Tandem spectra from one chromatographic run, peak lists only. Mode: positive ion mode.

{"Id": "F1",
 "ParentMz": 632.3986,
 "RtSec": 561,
 "mass_to_charge": [632.398, 227.196, 226.948, 228.201, 612.043, 612.374, 158.961],
 "intensity": [100, 5, 1, 1, 1, 1, 1]}

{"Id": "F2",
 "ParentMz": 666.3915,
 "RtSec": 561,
 "mass_to_charge": [632.398, 632.900, 633.402, 663.415, 664.424, 200.948, 226.946, 633.904, 158.962],
 "intensity": [100, 87, 31, 13, 12, 7, 6, 6, 5]}

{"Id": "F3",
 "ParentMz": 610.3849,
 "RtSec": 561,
 "mass_to_charge": [610.386, 227.196, 200.948, 228.200],
 "intensity": [100, 4, 2, 1]}

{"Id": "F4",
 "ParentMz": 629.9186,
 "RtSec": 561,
 "mass_to_charge": [227.197, 226.947, 158.960, 582.689, 627.051, 90.972, 583.358, 200.949, 612.041, 612.378],
 "intensity": [100, 26, 26, 19, 13, 12, 12, 11, 11, 10]}

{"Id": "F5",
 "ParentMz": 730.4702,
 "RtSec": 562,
 "mass_to_charge": [730.469, 610.888, 200.948, 320.858, 388.841, 728.963, 226.944, 610.388, 158.962, 728.468],
 "intensity": [100, 7, 6, 6, 6, 6, 5, 5, 4, 4]}

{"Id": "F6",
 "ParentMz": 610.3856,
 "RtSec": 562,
 "mass_to_charge": [610.385, 227.196, 200.948, 228.199],
 "intensity": [100, 4, 2, 1]}

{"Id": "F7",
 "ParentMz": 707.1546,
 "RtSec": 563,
 "mass_to_charge": [707.156, 200.947, 676.422, 226.946, 676.923, 610.397, 610.883, 158.961, 336.924, 232.903],
 "intensity": [100, 8, 6, 3, 3, 3, 2, 1, 1, 1]}

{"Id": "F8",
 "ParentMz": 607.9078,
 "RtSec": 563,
 "mass_to_charge": [227.196, 200.948, 583.028, 336.920, 582.694, 228.199, 583.361, 510.795, 510.293],
 "intensity": [100, 69, 18, 14, 13, 12, 7, 5, 4]}

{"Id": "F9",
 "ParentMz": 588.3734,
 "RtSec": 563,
 "mass_to_charge": [588.373, 227.197, 228.199],
 "intensity": [100, 3, 1]}

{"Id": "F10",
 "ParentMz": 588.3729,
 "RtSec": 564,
 "mass_to_charge": [588.372, 227.196],
 "intensity": [100, 3]}

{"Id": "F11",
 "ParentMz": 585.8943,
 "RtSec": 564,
 "mass_to_charge": [227.196, 228.200, 488.286],
 "intensity": [100, 14, 4]}

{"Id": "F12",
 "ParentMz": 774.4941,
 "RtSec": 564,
 "mass_to_charge": [774.494, 625.372, 625.875, 226.946, 626.377, 200.947, 336.920, 307.257, 158.960, 771.492],
 "intensity": [100, 16, 12, 7, 4, 3, 2, 2, 2, 1]}

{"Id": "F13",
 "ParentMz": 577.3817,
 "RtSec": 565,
 "mass_to_charge": [227.196, 575.366, 553.342, 553.676, 228.200, 574.484, 575.503, 252.872, 554.017, 497.347],
 "intensity": [100, 33, 26, 18, 16, 13, 7, 7, 6, 5]}

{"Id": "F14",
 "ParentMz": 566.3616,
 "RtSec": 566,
 "mass_to_charge": [566.361, 227.197, 226.947],
 "intensity": [100, 2, 1]}

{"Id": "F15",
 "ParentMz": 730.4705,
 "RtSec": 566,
 "mass_to_charge": [730.470, 581.350, 581.850, 582.355, 566.362, 226.947, 307.259, 582.852, 200.949, 566.862],
 "intensity": [100, 14, 10, 4, 3, 2, 2, 2, 1, 1]}

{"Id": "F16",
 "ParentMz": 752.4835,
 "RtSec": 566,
 "mass_to_charge": [752.483, 603.358, 226.948, 603.864, 216.920, 200.947, 604.366, 566.361, 158.961, 686.443],
 "intensity": [100, 8, 7, 5, 4, 4, 3, 3, 2, 2]}

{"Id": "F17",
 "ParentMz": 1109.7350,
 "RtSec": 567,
 "mass_to_charge": [1109.734, 227.196, 226.947, 228.201, 158.960],
 "intensity": [100, 3, 2, 1, 1]}

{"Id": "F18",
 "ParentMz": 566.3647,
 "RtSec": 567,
 "mass_to_charge": [566.364, 227.198, 226.948, 158.962],
 "intensity": [100, 3, 2, 2]}

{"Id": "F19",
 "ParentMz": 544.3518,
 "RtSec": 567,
 "mass_to_charge": [544.351, 227.197],
 "intensity": [100, 1]}

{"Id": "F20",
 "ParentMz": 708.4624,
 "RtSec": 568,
 "mass_to_charge": [708.461, 559.339, 559.841, 560.345, 200.949, 544.351, 336.923, 226.948, 307.259, 216.926],
 "intensity": [100, 19, 12, 7, 4, 3, 2, 1, 1, 1]}

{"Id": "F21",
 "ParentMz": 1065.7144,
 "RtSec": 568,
 "mass_to_charge": [1065.714, 227.197],
 "intensity": [100, 1]}

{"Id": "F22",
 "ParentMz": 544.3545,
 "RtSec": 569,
 "mass_to_charge": [544.354, 227.199, 200.949],
 "intensity": [100, 1, 1]}

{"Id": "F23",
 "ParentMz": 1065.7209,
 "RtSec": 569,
 "mass_to_charge": [1065.720, 226.950, 227.200, 228.202, 200.950],
 "intensity": [100, 1, 1, 1, 1]}

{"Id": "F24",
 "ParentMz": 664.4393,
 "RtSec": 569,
 "mass_to_charge": [664.439, 515.315, 515.816, 200.952, 516.314, 158.962, 226.952, 321.237, 516.821, 307.263],
 "intensity": [100, 20, 11, 4, 4, 3, 2, 2, 1, 1]}

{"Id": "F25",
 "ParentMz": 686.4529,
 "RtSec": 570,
 "mass_to_charge": [686.451, 537.328, 226.950, 216.920, 158.964, 537.828, 541.366, 218.917, 522.338, 538.326],
 "intensity": [100, 6, 6, 5, 4, 3, 3, 3, 2, 2]}

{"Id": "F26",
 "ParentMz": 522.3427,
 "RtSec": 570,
 "mass_to_charge": [522.342, 184.886, 252.875, 227.202],
 "intensity": [100, 1, 1, 1]}

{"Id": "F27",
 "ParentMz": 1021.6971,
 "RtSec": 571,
 "mass_to_charge": [1021.697, 227.200],
 "intensity": [100, 1]}

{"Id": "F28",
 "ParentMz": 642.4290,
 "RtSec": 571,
 "mass_to_charge": [642.429, 640.438, 200.953, 158.965, 226.949, 493.305, 336.926, 493.806, 216.917, 639.410],
 "intensity": [100, 32, 15, 6, 5, 4, 4, 4, 4, 4]}

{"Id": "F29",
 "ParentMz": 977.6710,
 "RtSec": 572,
 "mass_to_charge": [977.671, 227.199],
 "intensity": [100, 1]}

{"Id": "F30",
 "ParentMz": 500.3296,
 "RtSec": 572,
 "mass_to_charge": [500.328, 158.962, 226.950, 90.977, 184.888, 252.873, 227.197, 253.875],
 "intensity": [100, 26, 20, 18, 11, 7, 4, 1]}

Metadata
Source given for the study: Marine Sediment
MS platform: impact
Study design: Marine reef sediment samples were extracted with methanol and profiled by untargeted LC-MS/MS for a molecular networking survey. No experimental treatment groups are defined; samples are environmental sediments with solvent blanks and standard mixes.
Sample: extract: 50% methanol; method: C18 RP-UHPLC, positive mode, Bruker maXis Impact; material: marine reef sediment
Data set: SEED Sediment Samples Dec 2018
Tags: Marine Sediment, Reef, Soil
